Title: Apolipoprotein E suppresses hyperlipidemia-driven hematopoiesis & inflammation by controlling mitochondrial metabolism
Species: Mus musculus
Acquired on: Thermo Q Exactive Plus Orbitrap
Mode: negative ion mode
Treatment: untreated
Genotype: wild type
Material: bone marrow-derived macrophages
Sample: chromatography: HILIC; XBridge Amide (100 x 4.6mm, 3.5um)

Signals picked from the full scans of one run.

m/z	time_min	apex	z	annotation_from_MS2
210.0288	12.73	2.2e7	1
157.0144	12.73	1.3e7	1
96.9697	12.73	3.5e6	-
232.0107	12.73	3.4e6	1
130.0876	12.73	3.2e6	-	C6H12NO2-
78.9594	12.73	2.8e6	-
131.0352	12.73	1.6e6	1
89.0248	12.79	6.6e6	-
60.0172	12.79	4.2e6	-
154.0278	12.82	1.6e6	1
112.0518	12.84	1.3e6	1
142.0205	12.87	2.6e6	1
173.0045	12.93	1.7e6	-
60.0171	12.99	3.9e6	-
140.0121	13.07	2.3e7	-
65.0145	13.07	1.7e6	-
78.9594	13.07	1.5e6	-
131.0352	13.10	2.8e6	1
175.0251	13.10	1.5e6	1	C6H7O6-
117.0195	13.13	3.9e6	1	C4H5O4-
78.9594	13.13	1.9e6	-
140.0121	13.16	2.8e7	-
133.0145	13.16	4.4e6	1	Malic acid, C4H6O5 [M-H]-
222.0152	13.19	1.5e6	-
61.9883	13.19	1.4e6	-
88.0408	13.24	2.0e6	-
128.0356	13.27	1.6e6	-	C5H6NO3-
89.0248	13.39	6.5e6	-
60.0172	13.41	3.9e6	-
142.0205	13.56	1.8e6	-
191.0201	13.61	9.4e6	1	Citric acid, C6H8O7 [M-H]-
156.9911	13.61	6.7e6	-
96.9697	13.61	2.4e6	-
61.0181	13.70	2.4e6	-
88.0408	13.70	1.9e6	-
128.0356	13.70	1.5e6	-	C5H6NO3-
89.0248	13.73	6.3e6	-
60.0171	13.73	3.9e6	-
142.0205	13.78	1.7e6	-
89.0248	13.84	6.3e6	-
242.0802	13.84	2.6e6	1	C7H17NO6P-
88.0408	13.90	1.9e6	-
65.0145	13.98	1.3e6	-
89.0248	14.01	6.6e6	-
128.0356	14.04	1.6e6	-	C5H6NO3-
96.9697	14.13	2.4e6	-
60.0172	14.16	3.7e6	-
140.0121	14.18	2.0e6	-
119.0173	14.18	1.9e6	-
96.9698	14.36	2.4e6	1
89.0248	14.44	6.2e6	-
286.9123	14.50	1.6e6	-
191.0201	14.53	8.7e6	1	Citric acid, C6H8O7 [M-H]-
133.0145	14.53	4.4e6	-	Malic acid, C4H6O5 [M-H]-
505.9892	14.53	3.9e6	1
173.0045	14.53	2.5e6	-
61.9883	14.53	1.8e6	-
88.0408	14.53	1.8e6	-
201.0259	14.53	1.7e6	1
130.9575	14.53	1.7e6	-
134.8949	14.53	1.6e6	-
194.9062	14.53	1.5e6	-
128.0356	14.56	1.6e6	-
60.0172	14.59	3.6e6	-
89.0248	14.64	6.2e6	-
173.1047	14.64	4.8e6	1
60.0172	14.67	4.0e6	-
88.0408	14.78	1.7e6	-
145.0985	14.89	1.0e7	1
88.0408	14.92	1.7e6	-
267.0150	14.98	1.4e6	1
191.0201	15.01	1.3e7	1	Citric acid, C6H8O7 [M-H]-
305.0693	15.01	7.4e6	2
611.1488	15.01	5.1e6	1
133.0145	15.01	4.2e6	1	Malic acid, C4H6O5 [M-H]-
134.8949	15.01	1.5e6	-
130.9575	15.01	1.4e6	-
89.0248	15.12	6.4e6	-
128.0356	15.12	1.6e6	-
96.9697	15.15	2.3e6	-
141.0172	15.21	2.4e7	-
156.9911	15.21	6.4e6	-
96.9698	15.23	2.3e6	1
88.0408	15.23	1.6e6	-
89.0248	15.26	6.2e6	-
60.0172	15.32	3.8e6	1
128.0356	15.32	1.4e6	-
60.0172	15.38	3.5e6	1
88.0408	15.46	1.7e6	-
89.0248	15.52	6.3e6	-
173.0045	15.58	1.8e6	-
88.0407	15.66	1.7e6	-
89.0248	15.86	6.2e6	-
128.0355	15.86	1.5e6	-	C5H6NO3-
65.0145	15.86	1.4e6	-
96.9697	15.89	2.5e6	-
96.9698	16.04	2.3e6	-
89.0248	16.07	6.1e6	-
88.0408	16.10	1.7e6	-
128.0356	16.10	1.5e6	-
